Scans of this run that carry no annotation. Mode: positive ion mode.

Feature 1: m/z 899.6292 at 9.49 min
# very strong [> 50 %]
899.6200, 879.0985, 878.5953
# strong [15–50 %]
880.9414, 879.6003, 849.5750, 841.9285, 226.9514, 87.0438
# medium [4–15 %]
897.7450, 895.6301, 881.2746, 880.6234, 880.2704, 880.1125, 857.5610, 856.5966, 856.0872, 850.5873, 842.9224, 842.2488, 841.5800, 587.5541, 566.8926, 498.9008, 430.9099, 362.9259, 216.9207

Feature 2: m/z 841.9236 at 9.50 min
# very strong [> 50 %]
841.9197
# medium [4–15 %]
840.2656, 839.9387, 362.9291, 226.9514
# weak [≤ 4 %]
839.8931, 839.5732, 838.7123, 826.2498, 821.0674, 820.5530, 807.0612, 806.5580, 750.1152, 608.8700, 566.8781, 563.3822, 554.3737, 525.3502, 445.2944, 442.7196, 430.9094, 365.1326, 233.1767, 175.1354, 175.0331, 158.9696, 117.0887

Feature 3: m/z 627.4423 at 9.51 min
# very strong [> 50 %]
226.9523
# strong [15–50 %]
627.4343, 625.4957, 624.4129, 621.4227, 563.3754, 496.3289, 467.3192, 447.2885, 389.2594, 331.2096, 325.2200, 305.8744, 302.2037, 247.8316, 244.1643, 215.1432, 175.1326, 158.9657, 117.0902, 99.0818, 81.0306

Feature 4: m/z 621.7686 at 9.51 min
# very strong [> 50 %]
619.4185, 619.3723, 619.0803, 618.7455
# strong [15–50 %]
619.7390, 619.3215, 618.8002, 618.4091, 525.3562, 496.3331, 467.8096, 447.2879, 438.7884, 409.7663, 352.8945, 352.8086, 302.2084, 273.1902, 247.8317, 227.8197, 216.9209, 215.1461, 175.1332, 158.9661, 157.1275, 117.0929, 101.0998, 81.0298

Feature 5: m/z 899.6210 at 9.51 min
# very strong [> 50 %]
899.6222, 879.5969, 879.0922, 878.5964, 226.9503
# strong [15–50 %]
880.6260, 880.0990, 841.9104, 430.9118, 87.0441
# medium [4–15 %]
896.6580, 895.7073, 895.6191, 881.6212, 880.2779, 859.2031, 856.5800, 856.0907, 855.5912, 850.5749, 850.0777, 849.5799, 842.9293, 842.5836, 842.2521, 821.5544, 814.5162, 362.9213

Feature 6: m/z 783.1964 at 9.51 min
# very strong [> 50 %]
783.1912
# strong [15–50 %]
226.9508
# medium [4–15 %]
781.6772, 781.5929, 781.5284, 780.5605, 780.5184, 768.5515, 764.8856, 764.5294, 764.2062, 763.8431, 763.7864, 762.5092, 761.1821, 733.4785, 727.4913, 448.9193, 447.8955, 337.1098, 311.9287, 175.9531, 158.9642, 134.9974

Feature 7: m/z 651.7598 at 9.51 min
# very strong [> 50 %]
629.4285, 629.0976, 628.7597, 337.1045
# strong [15–50 %]
648.4365, 629.7604
# medium [4–15 %]
649.4367, 648.1204, 637.1801, 636.9432, 630.0932, 628.9886, 628.6915, 628.0969, 447.8096, 379.9215, 338.1122, 243.9462, 226.9537, 207.1354, 158.9644
# weak [≤ 4 %]
651.7667, 649.5652, 628.2946, 609.4056, 607.3863, 447.9051, 99.0812

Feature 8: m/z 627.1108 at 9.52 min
# very strong [> 50 %]
621.4146, 247.8271, 226.9522, 175.1342
# strong [15–50 %]
625.5162, 525.8509, 496.8305, 447.2976, 420.8842, 389.2492, 325.2188, 313.2018, 233.1732, 215.1419, 186.1196, 158.9649, 117.0917, 99.0811, 90.9759

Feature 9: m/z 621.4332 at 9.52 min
# very strong [> 50 %]
619.4400, 619.3737, 619.0784, 618.7468
# strong [15–50 %]
619.5163, 618.4077, 563.3866, 525.3538, 505.2904, 467.3051, 447.2865, 409.2626, 389.2545, 267.1928, 235.1611, 226.9519, 157.1058, 117.0915, 81.0289
# medium [4–15 %]
618.0707, 512.5552, 498.9047, 438.2817, 380.2456, 331.2236, 273.1892, 214.1441, 186.1261

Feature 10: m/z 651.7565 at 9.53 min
# very strong [> 50 %]
629.4287, 629.1009, 628.7590, 337.1017
# strong [15–50 %]
649.4360, 629.7657, 338.1129
# medium [4–15 %]
648.4221, 648.1065, 637.1865, 636.9368, 630.4472, 630.1011, 628.6408, 628.4265, 628.1011, 628.0534, 619.5569, 619.3700, 556.7778, 420.8775, 357.1759, 339.1155, 283.2637, 226.9521, 174.9454, 158.9641, 90.9768

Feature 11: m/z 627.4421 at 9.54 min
# very strong [> 50 %]
621.4186, 409.2645, 244.1651, 226.9475, 186.1236, 158.9629
# strong [15–50 %]
625.5048, 618.8729, 505.3322, 438.2865, 352.7976, 326.8725, 325.2187, 313.2003, 267.1759, 233.1731, 175.1419, 99.0822

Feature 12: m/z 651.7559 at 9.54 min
# very strong [> 50 %]
629.4243, 629.0964, 628.7637, 337.1062
# strong [15–50 %]
629.7604, 338.1101
# medium [4–15 %]
649.4664, 649.4017, 648.7521, 648.4396, 637.6625, 637.4399, 636.8951, 630.4283, 630.1090, 628.6364, 628.4169, 628.2946, 628.0916, 545.8547, 447.8990, 445.0253, 379.9310, 339.1088, 302.8124, 243.9513, 226.9553, 108.0832

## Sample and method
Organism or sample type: Homo sapiens
Instrument: maXis
Sample: material: feces
Project: Danone fermentation study
Keywords: fecal, fermentation, fermented foods
